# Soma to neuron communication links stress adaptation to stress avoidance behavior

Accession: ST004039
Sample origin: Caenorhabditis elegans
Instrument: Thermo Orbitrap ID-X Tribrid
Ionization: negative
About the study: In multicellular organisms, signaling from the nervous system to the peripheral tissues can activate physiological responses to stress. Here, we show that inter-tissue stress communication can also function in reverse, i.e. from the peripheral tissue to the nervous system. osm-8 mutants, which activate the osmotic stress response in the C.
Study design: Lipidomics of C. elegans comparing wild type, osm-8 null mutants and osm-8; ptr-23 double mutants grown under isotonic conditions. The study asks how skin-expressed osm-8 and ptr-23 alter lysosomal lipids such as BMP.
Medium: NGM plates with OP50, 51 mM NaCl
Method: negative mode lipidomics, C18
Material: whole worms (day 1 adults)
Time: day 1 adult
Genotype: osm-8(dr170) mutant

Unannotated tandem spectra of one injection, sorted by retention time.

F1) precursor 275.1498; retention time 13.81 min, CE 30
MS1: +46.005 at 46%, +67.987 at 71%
**very strong [50-100%]** 59.0139, 275.1521
**strong [20-50%]** 73.0297, 205.9116, 232.1384

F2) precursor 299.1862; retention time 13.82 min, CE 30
**very strong [50-100%]** 59.0139, 87.0092, 217.0033, 299.1897
**strong [20-50%]** 54.0114

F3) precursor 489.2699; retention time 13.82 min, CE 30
**very strong [50-100%]** 59.0138
**strong [20-50%]** 53.0759, 67.9416, 71.0680, 87.0092, 97.0657, 123.1616, 265.2772, 281.8165, 320.7638

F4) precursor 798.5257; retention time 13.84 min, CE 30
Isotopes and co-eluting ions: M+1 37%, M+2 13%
**very strong [50-100%]** 281.2487
**strong [20-50%]** 255.2328, 267.2325, 716.5232
**medium [5-20%]** 241.2175, 269.2499, 279.2324, 282.2538, 295.2655, 311.2972, 452.2808, 717.5322
**weak [0-5%]** 196.0384, 234.1393, 707.7037

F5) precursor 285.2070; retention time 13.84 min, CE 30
**very strong [50-100%]** 59.0139, 285.2046
**strong [20-50%]** 87.0092, 267.1978
**medium [5-20%]** 175.0478

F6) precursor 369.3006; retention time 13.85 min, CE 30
**very strong [50-100%]** 59.0138, 99.0094, 257.2563
**strong [20-50%]** 62.9140, 97.0666, 235.8338

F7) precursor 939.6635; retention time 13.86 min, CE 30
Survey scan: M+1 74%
**very strong [50-100%]** 939.6643
**weak [0-5%]** 242.7607, 461.0508

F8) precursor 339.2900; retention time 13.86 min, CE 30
**very strong [50-100%]** 339.2909
**medium [5-20%]** 59.0140

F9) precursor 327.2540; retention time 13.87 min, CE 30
**very strong [50-100%]** 59.0139, 327.2530

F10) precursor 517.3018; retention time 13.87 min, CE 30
**very strong [50-100%]** 59.0140, 113.0609
**strong [20-50%]** 61.9887, 65.9604, 97.0661

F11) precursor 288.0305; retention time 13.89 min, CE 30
**very strong [50-100%]** 59.0138
**medium [5-20%]** 185.9632, 203.9727, 227.9734
**weak [0-5%]** 228.9808

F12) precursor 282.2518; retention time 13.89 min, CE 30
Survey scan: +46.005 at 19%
**very strong [50-100%]** 282.2526
**medium [5-20%]** 75.8215, 120.7209, 211.5300

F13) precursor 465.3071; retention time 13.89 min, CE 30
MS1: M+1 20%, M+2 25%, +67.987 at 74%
**very strong [50-100%]** 59.0139
**strong [20-50%]** 85.0151, 159.0074
**medium [5-20%]** 141.9801

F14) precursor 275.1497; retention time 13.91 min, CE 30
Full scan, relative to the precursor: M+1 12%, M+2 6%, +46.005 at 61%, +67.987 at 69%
**very strong [50-100%]** 59.0140, 87.0090, 275.1533

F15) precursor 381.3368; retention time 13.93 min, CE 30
**very strong [50-100%]** 381.3342
**medium [5-20%]** 121.0301, 189.8692, 329.6855

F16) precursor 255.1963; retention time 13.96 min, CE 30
**very strong [50-100%]** 255.1970
**medium [5-20%]** 87.0084

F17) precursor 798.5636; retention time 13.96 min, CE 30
**very strong [50-100%]** 267.2328, 281.2485
**strong [20-50%]** 269.2485, 295.2645, 716.5229, 798.5632
**medium [5-20%]** 255.2333, 268.2377, 281.2857, 282.2518, 466.2968
**weak [0-5%]** 140.0126, 270.2527, 307.2655, 534.3180, 563.0988, 717.5377

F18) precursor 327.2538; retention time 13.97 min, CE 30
**very strong [50-100%]** 327.2564
**strong [20-50%]** 59.0140
**medium [5-20%]** 62.7566, 301.7934

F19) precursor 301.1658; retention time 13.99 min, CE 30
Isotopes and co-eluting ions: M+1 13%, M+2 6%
**very strong [50-100%]** 59.0136, 218.0717, 286.1370
**strong [20-50%]** 63.0199, 68.0326, 84.8717, 87.0085, 125.8731

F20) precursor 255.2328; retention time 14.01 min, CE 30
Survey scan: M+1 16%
**very strong [50-100%]** 255.2325
**weak [0-5%]** 87.0088

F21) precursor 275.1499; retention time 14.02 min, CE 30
**very strong [50-100%]** 59.0139, 275.1523
**strong [20-50%]** 80.0961, 186.1018

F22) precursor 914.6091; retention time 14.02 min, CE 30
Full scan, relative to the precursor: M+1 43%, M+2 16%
**very strong [50-100%]** 141.0168
**medium [5-20%]** 192.7350, 256.9076, 426.5365, 743.6622

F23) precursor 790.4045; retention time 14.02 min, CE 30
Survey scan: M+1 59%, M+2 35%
**very strong [50-100%]** 106.8684, 246.0861, 270.8553, 331.7106

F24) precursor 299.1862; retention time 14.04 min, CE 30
**very strong [50-100%]** 59.0139, 87.0088, 299.1891
**strong [20-50%]** 217.0033

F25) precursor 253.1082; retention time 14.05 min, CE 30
**very strong [50-100%]** 209.1548
**strong [20-50%]** 105.9792, 171.1035

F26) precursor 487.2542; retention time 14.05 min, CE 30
**very strong [50-100%]** 59.0139
**strong [20-50%]** 67.8671, 75.6964, 195.0207

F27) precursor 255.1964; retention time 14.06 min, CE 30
**very strong [50-100%]** 255.2325
**medium [5-20%]** 255.1971
**weak [0-5%]** 255.0877, 255.1230, 255.2594

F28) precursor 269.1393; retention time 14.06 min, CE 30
**very strong [50-100%]** 269.2129, 269.2493
**strong [20-50%]** 269.1752
**medium [5-20%]** 269.1391

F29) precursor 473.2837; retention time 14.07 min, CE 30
**very strong [50-100%]** 473.2817
**strong [20-50%]** 59.0139
**medium [5-20%]** 76.1048, 85.0699, 87.0084, 131.1145, 285.7685

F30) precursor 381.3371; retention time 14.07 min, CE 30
**very strong [50-100%]** 58.9129, 150.8415, 189.1910, 217.0029, 336.0855

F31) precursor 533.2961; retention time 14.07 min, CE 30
**very strong [50-100%]** 59.0139, 67.4018, 99.0449

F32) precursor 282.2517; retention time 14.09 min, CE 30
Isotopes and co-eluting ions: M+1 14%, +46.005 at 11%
**very strong [50-100%]** 282.2513
**medium [5-20%]** 52.4488, 53.6449

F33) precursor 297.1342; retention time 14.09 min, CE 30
**very strong [50-100%]** 54.9078

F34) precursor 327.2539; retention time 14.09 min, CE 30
**very strong [50-100%]** 327.2560
**strong [20-50%]** 59.0138
**medium [5-20%]** 272.7550, 311.8308

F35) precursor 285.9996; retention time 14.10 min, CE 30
**very strong [50-100%]** 59.0139

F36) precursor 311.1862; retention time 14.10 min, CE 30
**very strong [50-100%]** 59.0138

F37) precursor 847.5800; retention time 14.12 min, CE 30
**very strong [50-100%]** 267.2332, 268.2374, 269.2394, 295.2639, 296.2688, 773.5814
**strong [20-50%]** 297.2717, 772.5859
**medium [5-20%]** 406.4586, 421.1000

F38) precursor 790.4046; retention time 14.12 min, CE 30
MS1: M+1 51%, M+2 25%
**very strong [50-100%]** 150.4426, 173.1644, 412.6686

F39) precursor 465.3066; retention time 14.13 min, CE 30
**very strong [50-100%]** 59.0139
**strong [20-50%]** 61.9882, 65.0220, 301.2572, 358.4066

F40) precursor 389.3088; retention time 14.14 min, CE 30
**very strong [50-100%]** 59.0138
**medium [5-20%]** 87.0088
**weak [0-5%]** 51.2814, 51.8449, 52.7925, 88.8003, 145.0531

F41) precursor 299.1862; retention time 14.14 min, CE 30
**very strong [50-100%]** 59.0137, 87.0086, 217.0040, 299.1889
**strong [20-50%]** 57.0348, 111.8441, 113.0609, 211.8433, 281.1406

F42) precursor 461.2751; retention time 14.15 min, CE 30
**very strong [50-100%]** 59.0137
**strong [20-50%]** 99.0450, 113.0613
**medium [5-20%]** 57.0344

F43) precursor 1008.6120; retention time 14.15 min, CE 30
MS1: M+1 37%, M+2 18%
**very strong [50-100%]** 141.0170
**medium [5-20%]** 110.9736, 207.2456, 462.1639

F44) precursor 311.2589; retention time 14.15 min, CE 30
**very strong [50-100%]** 223.2081, 311.2603
**strong [20-50%]** 59.0139, 80.8978, 165.1946, 259.8802, 260.2630, 267.1931

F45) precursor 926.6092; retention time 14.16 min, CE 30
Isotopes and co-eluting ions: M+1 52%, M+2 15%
**very strong [50-100%]** 141.0169

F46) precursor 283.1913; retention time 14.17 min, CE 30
**very strong [50-100%]** 283.1947
**strong [20-50%]** 83.0502

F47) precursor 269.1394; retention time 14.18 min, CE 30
**very strong [50-100%]** 74.0678

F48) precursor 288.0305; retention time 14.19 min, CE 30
**very strong [50-100%]** 59.0138
**medium [5-20%]** 203.9727, 227.9730
**weak [0-5%]** 228.9808

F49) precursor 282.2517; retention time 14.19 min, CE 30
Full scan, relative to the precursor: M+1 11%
**very strong [50-100%]** 282.2517
**medium [5-20%]** 60.3952, 60.7885, 79.3769, 98.0263, 140.4908, 172.7046

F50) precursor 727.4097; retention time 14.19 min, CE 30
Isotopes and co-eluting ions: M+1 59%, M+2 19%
**very strong [50-100%]** 279.2336, 301.1647
**strong [20-50%]** 299.8214
**medium [5-20%]** 188.1149

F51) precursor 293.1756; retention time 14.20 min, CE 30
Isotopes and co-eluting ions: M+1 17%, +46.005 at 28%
**very strong [50-100%]** 193.1606, 249.1863, 293.1790
**strong [20-50%]** 55.8899

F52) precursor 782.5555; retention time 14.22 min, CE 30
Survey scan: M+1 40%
**very strong [50-100%]** 288.2922
**strong [20-50%]** 241.2169, 782.5613
**medium [5-20%]** 101.8571, 152.9962, 254.8418, 289.2954, 722.5374

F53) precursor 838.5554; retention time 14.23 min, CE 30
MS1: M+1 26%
**very strong [50-100%]** 281.2481
**strong [20-50%]** 756.5638
**medium [5-20%]** 140.5003, 176.6689, 211.4905, 225.1591, 256.5838, 258.3834

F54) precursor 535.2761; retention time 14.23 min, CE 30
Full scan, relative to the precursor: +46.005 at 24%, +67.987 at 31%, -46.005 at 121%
**very strong [50-100%]** 59.0138, 65.1032, 77.3250, 86.7253, 197.1492, 245.6756, 366.4943

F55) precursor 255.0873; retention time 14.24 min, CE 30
**very strong [50-100%]** 105.8511

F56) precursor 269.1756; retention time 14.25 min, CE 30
**very strong [50-100%]** 143.0715, 269.1748

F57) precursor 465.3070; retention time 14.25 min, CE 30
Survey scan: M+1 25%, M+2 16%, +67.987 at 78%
**very strong [50-100%]** 59.0138
**strong [20-50%]** 87.0089, 219.8687, 405.2874

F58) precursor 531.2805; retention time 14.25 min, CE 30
**very strong [50-100%]** 59.0138, 90.1213, 272.1222, 424.9919, 519.9517

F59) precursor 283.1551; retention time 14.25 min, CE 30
**very strong [50-100%]** 99.0450

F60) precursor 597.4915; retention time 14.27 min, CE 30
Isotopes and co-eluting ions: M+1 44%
**very strong [50-100%]** 70.6680, 83.2226, 95.1159, 145.5341, 169.2960, 172.9127
